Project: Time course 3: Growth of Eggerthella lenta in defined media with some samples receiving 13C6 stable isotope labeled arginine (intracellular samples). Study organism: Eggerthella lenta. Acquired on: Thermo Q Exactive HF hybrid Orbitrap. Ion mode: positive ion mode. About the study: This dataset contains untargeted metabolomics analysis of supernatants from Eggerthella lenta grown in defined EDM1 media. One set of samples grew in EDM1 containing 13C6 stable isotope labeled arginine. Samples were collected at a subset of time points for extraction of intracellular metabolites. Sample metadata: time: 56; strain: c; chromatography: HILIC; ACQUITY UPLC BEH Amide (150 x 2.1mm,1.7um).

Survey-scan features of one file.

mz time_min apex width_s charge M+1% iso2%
147.9837 9.29 4.2e4 12 - - -
60.0446 9.30 3.8e5 8 - - -
103.9556 9.30 1.7e5 14 - - -
88.0758 9.30 1.5e5 3 - - -
120.9663 9.30 1.3e5 8 - - -
196.1203 9.30 6.6e4 15 - - -
145.9856 9.30 6.3e4 13 - - -
123.9644 9.30 4.6e4 13 - - -
158.0241 9.31 1.5e5 8 - - -
119.0698 9.31 1.1e5 5 - - -
216.0808 9.31 1.1e5 12 - - -
196.1657 9.32 4.1e5 6 - - -
106.0499 9.32 5.0e4 11 - - -
195.1227 9.32 3.7e4 8 - - -
436.8796 9.32 3.6e4 11 - - -
584.3577 9.33 7.5e4 7 - - -
170.0965 9.33 7.5e4 83 - - -
200.0743 9.33 5.7e4 13 - - -
78.0422 9.33 5.1e4 7 - - -
220.1704 9.33 4.9e4 16 - - -
606.3709 9.33 4.4e4 27 - - -
157.0973 9.33 4.1e4 8 - - -
214.0705 9.34 3.8e5 5 - - -
110.0713 9.34 2.6e5 3 - - -
213.8678 9.34 4.2e4 8 - - -
94.0652 9.34 3.6e4 13 - - -
88.0758 9.36 1.8e5 4 - - -
121.9663 9.36 1.3e5 13 - - -
333.1884 9.36 8.9e4 3 - - -
146.9805 9.37 6.1e5 14 - - -
348.8576 9.37 3.0e5 12 - - -
214.0671 9.37 3.0e5 8 - - -
198.1770 9.37 2.4e5 6 - - -
196.1616 9.37 2.4e5 5 - - -
197.1679 9.37 1.2e5 8 - - -
218.0912 9.37 5.0e4 102 - - -
139.0503 9.37 4.8e4 15 - - -
350.8584 9.37 3.8e4 5 - - -
110.0714 9.38 5.4e5 2 - - -
178.0588 9.38 1.3e5 4 - - -
468.8170 9.38 8.0e4 9 - - -
448.8357 9.38 7.3e4 11 - - -
195.1233 9.38 4.4e4 6 - - -
405.9505 9.38 4.3e4 3 - - -
88.0758 9.40 1.9e5 6 - - -
134.0812 9.40 1.0e5 2 - - -
128.1183 9.40 1.0e5 29 - - -
152.0475 9.40 9.0e4 10 - - -
196.2214 9.40 7.1e4 11 - - -
159.0268 9.40 5.4e4 10 - - -
111.0554 9.40 5.1e4 41 - - -
70.0652 9.41 4.9e5 3 - - -
214.0291 9.41 2.1e5 7 - - -
447.2080 9.41 2.0e5 7 - - -
74.0237 9.41 9.4e4 2 - - -
214.1495 9.42 3.2e5 20 - - -
214.1457 9.43 3.6e5 10 - - -
60.0559 9.43 2.4e5 3 - - -
73.0638 9.43 2.2e5 5 - - -
87.0795 9.43 2.0e5 2 - - -
697.4538 9.43 1.3e5 3 - - -
795.4310 9.43 9.2e4 3 - - -
371.2131 9.43 7.0e4 5 - - -
275.0439 9.43 6.6e4 4 - - -
197.1007 9.44 4.8e5 8 - - -
157.1088 9.44 4.6e5 4 - - -
175.7719 9.44 4.0e5 5 - - -
174.4696 9.44 3.8e5 5 - - -
114.1026 9.44 2.9e5 3 - - -
181.1387 9.44 2.1e5 5 - - -
74.0240 9.44 1.6e5 4 - - -
131.1292 9.44 1.5e5 5 - - -
87.3062 9.44 1.5e5 3 - - -
87.3078 9.44 9.2e4 3 - - -
140.9970 9.45 8.3e4 5 - - -
214.1054 9.47 5.0e5 42 - - -
175.1587 9.47 4.6e5 4 - - -
60.0446 9.47 3.6e5 8 - - -
112.0870 9.47 3.1e5 5 - - -
85.0761 9.47 2.5e5 4 - - -
621.3194 9.47 1.9e5 5 - - -
87.0795 9.47 1.5e5 2 - - -
71.0687 9.47 5.0e4 5 - - -
175.1486 9.48 1.5e5 6 - - -
196.1794 9.48 1.3e5 5 - - -
88.0951 9.48 3.9e4 7 - - -
83.0604 9.49 9.3e4 13 - - -
90.0550 9.50 4.6e5 6 - - -
60.0446 9.50 3.4e5 3 - - -
174.4662 9.50 1.0e5 5 - - -
127.0979 9.50 9.6e4 7 - - -
327.0156 9.50 4.6e4 3 - - -
84.0808 9.51 2.8e5 3 1 10 -
295.0782 9.51 1.7e5 6 - - -
74.0983 9.51 1.3e5 3 - - -
74.0980 9.51 1.2e5 3 - - -
424.9927 9.51 4.3e4 3 - - -
167.1540 9.52 9.3e4 5 - - -
175.0744 9.53 2.6e5 4 - - -
129.1024 9.53 1.6e5 5 - - -
